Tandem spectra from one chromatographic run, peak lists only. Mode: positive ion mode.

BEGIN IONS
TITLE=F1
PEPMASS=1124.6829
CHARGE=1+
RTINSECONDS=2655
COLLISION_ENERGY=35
995.5671 7
1065.6323 50
1066.6199 100
1105.6688 11
1106.6353 25
END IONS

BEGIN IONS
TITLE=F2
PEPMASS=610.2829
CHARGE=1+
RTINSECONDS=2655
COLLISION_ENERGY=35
195.0637 14
236.2653 7
365.1971 12
368.1758 11
397.2966 100
398.2773 23
436.1180 16
448.1943 99
449.2128 27
577.3239 24
END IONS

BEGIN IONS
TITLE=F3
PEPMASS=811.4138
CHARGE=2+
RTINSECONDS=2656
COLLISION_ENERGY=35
665.8316 6
679.7996 24
680.4800 31
722.6322 12
736.5844 100
737.5120 22
788.1329 14
1164.4976 15
1165.5857 14
1221.5635 6
END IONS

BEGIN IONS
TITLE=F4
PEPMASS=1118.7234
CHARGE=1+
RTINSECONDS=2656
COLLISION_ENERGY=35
432.2997 38
459.0614 51
610.3541 27
876.3995 41
878.0089 53
886.4653 100
906.6029 39
958.5410 59
990.5559 49
1101.2235 71
END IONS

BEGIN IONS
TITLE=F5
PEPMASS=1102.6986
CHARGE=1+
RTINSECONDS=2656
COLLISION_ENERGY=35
485.2404 26
486.2611 25
647.2143 30
648.3214 28
665.3074 100
666.3703 92
892.4412 18
1044.5370 26
1083.5774 18
1084.5430 52
END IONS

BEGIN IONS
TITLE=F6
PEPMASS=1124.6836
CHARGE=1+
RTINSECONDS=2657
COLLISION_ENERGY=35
994.5989 8
995.6515 7
1038.6251 4
1065.6989 91
1066.6262 100
1096.6183 5
1105.6427 18
1106.6107 26
END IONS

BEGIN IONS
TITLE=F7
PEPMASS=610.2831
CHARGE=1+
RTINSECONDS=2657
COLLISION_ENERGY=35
195.0523 18
365.2976 11
368.2390 14
397.2245 100
398.2321 38
436.3199 14
448.2045 98
449.1930 36
577.2806 24
578.2531 13
END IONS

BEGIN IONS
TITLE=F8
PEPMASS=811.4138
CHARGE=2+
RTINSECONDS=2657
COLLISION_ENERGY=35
666.6575 12
680.0917 45
681.0228 16
722.6616 10
736.6863 100
737.4468 23
788.2098 21
793.2603 7
1164.5297 11
1165.5374 14
END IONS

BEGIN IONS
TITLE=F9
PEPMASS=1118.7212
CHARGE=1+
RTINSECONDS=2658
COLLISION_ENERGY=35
600.3518 23
609.2881 63
776.2260 28
783.4234 100
911.7604 40
962.5426 40
988.2461 32
1073.7015 23
1090.4863 46
1091.7102 65
END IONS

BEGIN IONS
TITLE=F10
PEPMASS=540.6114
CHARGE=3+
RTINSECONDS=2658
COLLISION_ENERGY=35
447.4398 22
460.3337 55
461.2158 25
474.7933 18
509.7770 62
522.5395 26
523.2944 29
525.3245 29
642.4670 38
736.6854 100
END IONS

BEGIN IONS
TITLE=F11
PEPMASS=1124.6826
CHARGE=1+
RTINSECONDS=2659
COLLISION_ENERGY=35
994.5383 7
995.6670 7
1038.6428 4
1065.6677 99
1066.6321 100
1105.6951 22
1106.6556 28
END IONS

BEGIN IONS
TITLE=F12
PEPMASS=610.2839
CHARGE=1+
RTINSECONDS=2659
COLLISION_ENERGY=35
195.0827 15
365.1982 10
368.1835 9
397.2432 90
398.2228 37
436.2139 13
448.2150 100
449.2767 34
577.3000 20
578.3882 11
END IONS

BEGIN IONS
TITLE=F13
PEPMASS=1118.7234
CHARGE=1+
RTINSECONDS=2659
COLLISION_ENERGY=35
609.5650 36
610.2756 55
657.6457 79
762.2178 58
1008.4086 100
1013.7292 48
1074.7615 34
1089.9319 100
1091.5637 56
1100.7241 38
END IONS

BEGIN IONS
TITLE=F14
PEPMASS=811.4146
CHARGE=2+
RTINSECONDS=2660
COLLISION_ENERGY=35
666.5360 14
680.1533 50
681.0570 17
722.7659 16
736.6397 100
737.4439 44
788.1193 17
794.0789 10
1164.5875 16
1165.5980 16
END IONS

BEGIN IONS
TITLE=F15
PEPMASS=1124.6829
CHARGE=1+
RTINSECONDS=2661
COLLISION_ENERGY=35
994.5430 6
995.6812 8
1038.7584 5
1065.6661 68
1066.6046 100
1105.8035 18
1106.6931 24
END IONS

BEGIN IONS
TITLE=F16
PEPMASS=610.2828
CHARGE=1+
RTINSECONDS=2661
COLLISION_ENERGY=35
195.0966 14
365.2902 10
368.2455 10
397.2268 100
398.2280 26
436.1638 13
448.2284 99
449.2234 23
577.2534 24
578.3675 9
END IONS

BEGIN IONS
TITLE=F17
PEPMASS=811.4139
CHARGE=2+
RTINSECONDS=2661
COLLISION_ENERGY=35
666.1092 20
679.8091 39
680.5426 49
722.6337 14
727.9577 12
736.3621 75
736.9962 100
788.1958 34
1164.5815 26
1165.5310 18
END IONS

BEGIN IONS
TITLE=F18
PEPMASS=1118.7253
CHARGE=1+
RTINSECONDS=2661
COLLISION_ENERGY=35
526.8068 41
610.3844 11
680.6492 36
828.3883 11
877.2461 84
878.0302 69
908.5648 23
926.4933 56
1091.7974 100
END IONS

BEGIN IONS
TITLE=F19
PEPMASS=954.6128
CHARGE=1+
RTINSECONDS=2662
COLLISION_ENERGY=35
335.1985 15
539.6913 13
595.2639 33
613.4637 100
660.4318 14
697.7236 16
739.4400 15
891.3748 12
935.6995 15
937.6829 18
END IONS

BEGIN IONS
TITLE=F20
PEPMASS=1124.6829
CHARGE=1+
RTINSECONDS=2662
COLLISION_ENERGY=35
995.6547 7
1038.6646 4
1065.8396 47
1066.6930 100
1105.6792 7
1106.6421 28
END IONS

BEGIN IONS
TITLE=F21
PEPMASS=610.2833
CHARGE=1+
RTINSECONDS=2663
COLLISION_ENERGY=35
195.0838 16
365.2083 14
368.2679 12
397.2393 100
398.2569 29
436.1863 13
448.2173 98
449.2464 27
577.2559 22
578.2704 9
END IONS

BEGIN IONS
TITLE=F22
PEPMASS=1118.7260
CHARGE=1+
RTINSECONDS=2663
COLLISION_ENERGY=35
521.6512 21
540.6260 15
716.5905 15
962.8158 100
1000.6420 30
1007.7566 24
1008.7368 18
1022.0801 48
1091.6998 29
1101.5002 34
END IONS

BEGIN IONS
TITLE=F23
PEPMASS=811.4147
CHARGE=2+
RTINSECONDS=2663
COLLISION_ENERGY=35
666.1180 14
680.1687 48
681.0057 11
722.9830 9
736.6660 100
737.5049 27
788.5180 16
793.9813 8
1164.5544 15
1165.6199 15
END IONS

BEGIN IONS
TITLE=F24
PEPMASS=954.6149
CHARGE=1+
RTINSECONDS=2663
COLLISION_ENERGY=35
390.3205 13
531.4714 11
537.4274 13
595.6347 14
609.3431 10
613.5018 100
660.4713 18
697.1633 10
865.4594 9
936.2730 10
END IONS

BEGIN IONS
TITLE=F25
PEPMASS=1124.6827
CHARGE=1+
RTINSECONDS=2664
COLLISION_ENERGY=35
994.6295 7
995.6147 6
1065.6787 100
1066.6215 83
1105.6564 24
1106.6740 21
END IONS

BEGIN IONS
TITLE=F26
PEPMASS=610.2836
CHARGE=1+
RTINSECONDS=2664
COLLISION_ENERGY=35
195.0898 14
365.2122 12
368.3371 10
397.2380 99
398.2291 28
436.1772 13
448.2715 100
449.1888 25
577.2499 24
578.2947 8
END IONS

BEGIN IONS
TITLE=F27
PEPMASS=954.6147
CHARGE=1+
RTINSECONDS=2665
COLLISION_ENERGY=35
334.1545 8
351.2947 6
613.4548 100
755.9393 6
757.2944 7
821.4849 6
825.0859 17
829.1408 9
868.2315 11
936.1665 16
END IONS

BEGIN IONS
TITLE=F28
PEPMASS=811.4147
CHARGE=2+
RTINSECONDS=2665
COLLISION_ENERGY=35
666.1697 13
680.0778 45
680.8849 10
722.6449 11
736.6410 100
737.4471 23
788.5018 13
793.5289 8
1164.5609 15
1165.5470 12
END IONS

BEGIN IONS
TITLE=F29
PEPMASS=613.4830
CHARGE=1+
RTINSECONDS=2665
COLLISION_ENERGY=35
337.3234 9
448.2275 9
489.3329 10
503.4177 22
521.4551 45
529.4580 10
539.4561 31
543.3980 8
577.5694 11
595.4074 100
END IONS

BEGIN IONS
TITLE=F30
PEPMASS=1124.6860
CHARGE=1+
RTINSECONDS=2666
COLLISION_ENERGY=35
994.5658 6
995.5669 7
1065.6301 75
1066.6146 100
1096.7202 4
1105.6472 18
1106.6331 26
END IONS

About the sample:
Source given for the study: Brassica oleracea var. capitata
Acquired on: LTQ-FT (Thermo Fisher Scientific)
This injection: tissue: leaf; organism: Brassica oleracea var. capitata; cultivar: T-767
Data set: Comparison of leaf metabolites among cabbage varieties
